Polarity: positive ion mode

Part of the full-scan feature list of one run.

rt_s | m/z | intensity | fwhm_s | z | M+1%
24 | 141.965 | 1.8e2 | 39 | - | -
42 | 131.044 | 8.1e1 | 4 | - | -
43 | 223.995 | 4.9e2 | 4 | - | -
43 | 129.043 | 4.1e2 | 5 | - | -
43 | 254.951 | 3.0e2 | 4 | - | -
43 | 243.028 | 2.9e2 | 4 | - | -
43 | 112.011 | 2.8e2 | 5 | - | -
43 | 671.848 | 2.8e2 | 4 | 1 | 63
43 | 200.980 | 2.7e2 | 4 | - | -
43 | 639.901 | 2.6e2 | 4 | - | -
43 | 642.888 | 2.4e2 | 4 | - | -
43 | 382.941 | 2.3e2 | 4 | - | -
43 | 670.850 | 2.1e2 | 4 | - | -
43 | 413.897 | 2.1e2 | 4 | - | -
43 | 224.999 | 1.7e2 | 4 | - | -
43 | 268.957 | 1.7e2 | 4 | - | -
43 | 383.943 | 1.4e2 | 4 | - | -
43 | 114.993 | 1.3e2 | 4 | - | -
43 | 643.881 | 1.3e2 | 4 | - | -
43 | 183.971 | 1.3e2 | 4 | - | -
43 | 299.911 | 1.3e2 | 4 | - | -
43 | 414.899 | 1.1e2 | 3 | - | -
43 | 201.981 | 1.1e2 | 4 | - | -
43 | 202.981 | 1.1e2 | 4 | - | -
43 | 231.935 | 1.0e2 | 3 | 1 | 26
43 | 702.805 | 1.0e2 | 3 | - | -
43 | 524.916 | 9.8e1 | 4 | - | -
43 | 444.844 | 9.7e1 | 4 | 1 | 47
43 | 245.026 | 9.6e1 | 3 | - | -
43 | 270.957 | 8.8e1 | 4 | - | -
43 | 410.937 | 8.6e1 | 4 | - | -
43 | 644.870 | 8.4e1 | 4 | - | -
43 | 441.891 | 7.7e1 | 5 | - | -
43 | 557.872 | 7.5e1 | 3 | - | -
43 | 612.901 | 6.8e1 | 4 | - | -
43 | 296.954 | 6.3e1 | 4 | - | -
43 | 123.047 | 5.9e1 | 3 | - | -
43 | 614.882 | 5.8e1 | 3 | - | -
43 | 182.968 | 4.0e2 | 4 | - | -
43 | 640.893 | 3.4e2 | 4 | - | -
43 | 140.967 | 3.2e2 | 5 | - | -
43 | 111.015 | 3.1e2 | 4 | - | -
43 | 213.923 | 2.9e2 | 4 | 1 | 26
43 | 669.849 | 2.7e2 | 4 | - | -
43 | 638.891 | 2.5e2 | 3 | - | -
43 | 384.937 | 1.8e2 | 4 | - | -
43 | 225.996 | 1.8e2 | 3 | - | -
43 | 170.073 | 1.6e2 | 3 | - | -
43 | 128.024 | 1.5e2 | 5 | - | -
43 | 184.968 | 1.3e2 | 4 | - | -
43 | 151.042 | 1.3e2 | 5 | - | -
43 | 415.891 | 1.2e2 | 4 | - | -
43 | 244.027 | 1.1e2 | 4 | - | -
43 | 273.985 | 9.1e1 | 4 | - | -
43 | 526.912 | 9.1e1 | 4 | - | -
43 | 255.951 | 8.9e1 | 4 | - | -
43 | 555.875 | 7.1e1 | 4 | - | -
43 | 411.932 | 6.9e1 | 4 | - | -
43 | 412.931 | 6.8e1 | 3 | - | -
43 | 496.920 | 6.6e1 | 3 | - | -
44 | 112.974 | 1.1e2 | 5 | - | -
44 | 269.960 | 7.2e1 | 4 | - | -
44 | 525.916 | 6.6e1 | 4 | - | -
44 | 610.895 | 5.8e1 | 4 | - | -
46 | 322.876 | 3.8e2 | 2 | - | -
46 | 320.877 | 6.1e2 | 2 | - | -
47 | 274.883 | 2.7e2 | 3 | - | -
47 | 526.769 | 2.5e2 | 3 | - | -
47 | 442.808 | 2.1e2 | 3 | - | -
47 | 528.766 | 1.2e2 | 3 | - | -
47 | 358.844 | 6.6e1 | 3 | - | -
47 | 718.626 | 1.8e2 | 2 | - | -
47 | 190.921 | 1.1e2 | 3 | - | -
47 | 610.730 | 7.4e1 | 3 | - | -
48 | 290.853 | 2.8e3 | 3 | - | -
48 | 206.888 | 1.6e3 | 3 | - | -
48 | 122.927 | 9.6e2 | 3 | - | -
48 | 292.855 | 8.6e2 | 3 | - | -
48 | 542.741 | 7.9e2 | 3 | - | -
48 | 458.781 | 6.9e2 | 3 | - | -
48 | 208.892 | 5.0e2 | 3 | - | -
48 | 544.741 | 3.9e2 | 3 | - | -
48 | 460.780 | 2.9e2 | 4 | - | -
48 | 124.929 | 1.9e2 | 3 | - | -
48 | 291.861 | 1.2e2 | 3 | - | -
48 | 626.699 | 1.1e2 | 4 | - | -
49 | 208.981 | 7.2e2 | 2 | - | -
49 | 112.900 | 5.6e2 | 2 | - | -
49 | 114.900 | 3.2e2 | 2 | - | -
49 | 222.996 | 3.7e2 | 2 | - | -
49 | 204.876 | 2.4e2 | 3 | - | -
49 | 175.127 | 2.3e2 | 2 | - | -
50 | 185.039 | 3.8e2 | 3 | - | -
50 | 222.039 | 1.4e2 | 3 | - | -
50 | 104.105 | 5.9e2 | 3 | - | -
50 | 105.116 | 6.9e1 | 3 | - | -
50 | 348.785 | 5.8e1 | 4 | - | -
51 | 258.122 | 8.2e1 | 4 | - | -
51 | 148.062 | 5.6e2 | 3 | - | -
51 | 130.051 | 5.0e2 | 4 | - | -
51 | 102.059 | 1.4e2 | 3 | - | -
51 | 174.901 | 1.1e2 | 3 | - | -
51 | 305.144 | 6.0e1 | 3 | - | -
52 | 215.026 | 1.9e2 | 3 | - | -
52 | 252.984 | 1.2e2 | 3 | - | -
52 | 147.081 | 3.8e2 | 4 | - | -
52 | 219.034 | 2.1e2 | 4 | 1 | 8
53 | 455.127 | 7.1e2 | 4 | - | -
55 | 148.066 | 3.5e2 | 4 | - | -
55 | 543.143 | 7.9e2 | 3 | - | -
55 | 490.192 | 3.3e2 | 3 | 1 | 19
55 | 489.204 | 2.6e2 | 4 | - | -
55 | 277.122 | 2.2e2 | 2 | - | -
55 | 343.134 | 2.0e2 | 2 | - | -
55 | 145.055 | 1.5e2 | 3 | - | -
55 | 161.099 | 1.4e2 | 2 | - | -
55 | 163.067 | 7.8e1 | 3 | - | -
56 | 348.080 | 6.2e2 | 3 | - | -
56 | 116.073 | 3.1e2 | 3 | - | -
56 | 127.044 | 1.9e2 | 3 | - | -
56 | 503.223 | 1.8e2 | 3 | - | -
56 | 707.231 | 1.1e2 | 3 | - | -
56 | 484.129 | 1.1e2 | 3 | - | -
56 | 476.176 | 1.1e2 | 3 | - | -
56 | 514.139 | 9.3e1 | 4 | - | -
56 | 219.107 | 8.7e1 | 3 | - | -
56 | 381.071 | 3.5e3 | 4 | - | -
56 | 382.090 | 9.2e2 | 4 | - | -
56 | 383.090 | 6.8e2 | 5 | 1 | 16
56 | 723.209 | 5.6e2 | 3 | 1 | 23
56 | 365.115 | 4.5e2 | 4 | - | -
56 | 1065.330 | 2.1e2 | 3 | - | -
56 | 384.091 | 1.1e2 | 5 | - | -
56 | 738.164 | 8.7e1 | 2 | - | -
56 | 673.189 | 6.7e1 | 4 | - | -
56 | 643.178 | 6.6e1 | 5 | - | -
56 | 525.173 | 6.3e1 | 3 | - | -
56 | 134.051 | 5.8e1 | 6 | - | -
57 | 263.024 | 6.0e2 | 10 | - | -
57 | 460.212 | 4.2e2 | 3 | - | -
57 | 797.142 | 1.2e2 | 2 | - | -
57 | 118.090 | 3.3e2 | 3 | - | -
57 | 277.042 | 2.2e2 | 8 | - | -
57 | 247.053 | 7.7e1 | 7 | - | -
58 | 859.129 | 9.3e1 | 6 | - | -
58 | 242.997 | 6.3e2 | 3 | 1 | 12
58 | 280.956 | 1.6e2 | 3 | - | -
59 | 623.077 | 1.9e2 | 4 | 1 | 35
59 | 517.018 | 1.2e2 | 8 | 1 | 21
59 | 169.019 | 7.3e1 | 4 | - | -
73 | 543.140 | 6.8e1 | 5 | - | -
75 | 276.129 | 1.2e2 | 4 | - | -
78 | 277.110 | 7.8e1 | 4 | - | -
79 | 152.063 | 6.1e1 | 5 | - | -
80 | 348.077 | 6.7e2 | 3 | - | -
80 | 118.090 | 2.1e2 | 4 | - | -
80 | 484.127 | 2.0e2 | 2 | - | -
80 | 146.098 | 1.3e2 | 3 | - | -
81 | 161.099 | 7.3e1 | 3 | - | -
82 | 263.027 | 7.7e1 | 7 | - | -
84 | 277.039 | 6.2e1 | 8 | - | -
86 | 133.037 | 9.1e1 | 6 | - | -
86 | 150.064 | 1.4e2 | 7 | - | -
89 | 143.039 | 8.1e1 | 5 | - | -
89 | 449.994 | 7.2e1 | 4 | - | -
90 | 169.017 | 3.1e2 | 4 | - | -
90 | 242.998 | 2.9e2 | 3 | - | -
90 | 113.029 | 9.9e1 | 4 | - | -
90 | 125.028 | 7.5e1 | 3 | - | -
90 | 227.026 | 6.5e1 | 4 | - | -
91 | 438.994 | 1.1e2 | 4 | - | -
91 | 393.995 | 1.5e2 | 4 | - | -
91 | 139.008 | 1.4e2 | 4 | - | -
91 | 437.985 | 1.4e2 | 4 | - | -
92 | 129.023 | 1.8e2 | 4 | - | -
93 | 337.099 | 1.8e2 | 5 | 2 | 24
102 | 141.965 | 6.4e1 | 14 | - | -
108 | 123.048 | 2.8e2 | 6 | 1 | 9
109 | 643.177 | 2.1e2 | 3 | 1 | 34
109 | 514.135 | 6.3e1 | 5 | 1 | 24
109 | 130.053 | 5.9e1 | 3 | - | -
109 | 322.093 | 3.2e2 | 3 | 1 | 18
109 | 643.185 | 2.1e2 | 4 | - | -
109 | 330.071 | 1.0e2 | 3 | - | -
111 | 113.038 | 1.0e2 | 4 | - | -
113 | 101.027 | 1.3e2 | 5 | - | -
113 | 147.050 | 9.9e1 | 4 | - | -
113 | 182.084 | 6.5e2 | 5 | - | -
113 | 165.059 | 4.6e2 | 8 | - | -
113 | 136.080 | 2.3e2 | 5 | 1 | 12
113 | 613.169 | 1.7e2 | 3 | - | -
113 | 183.092 | 1.1e2 | 4 | - | -
113 | 166.066 | 6.7e1 | 3 | - | -
114 | 307.088 | 1.8e2 | 4 | - | -
114 | 346.066 | 1.3e2 | 3 | - | -
114 | 269.172 | 9.7e1 | 5 | - | -
115 | 170.051 | 5.9e1 | 4 | - | -
118 | 132.103 | 4.2e2 | 3 | - | -
119 | 136.066 | 3.6e2 | 3 | - | -
119 | 269.119 | 3.5e2 | 4 | - | -
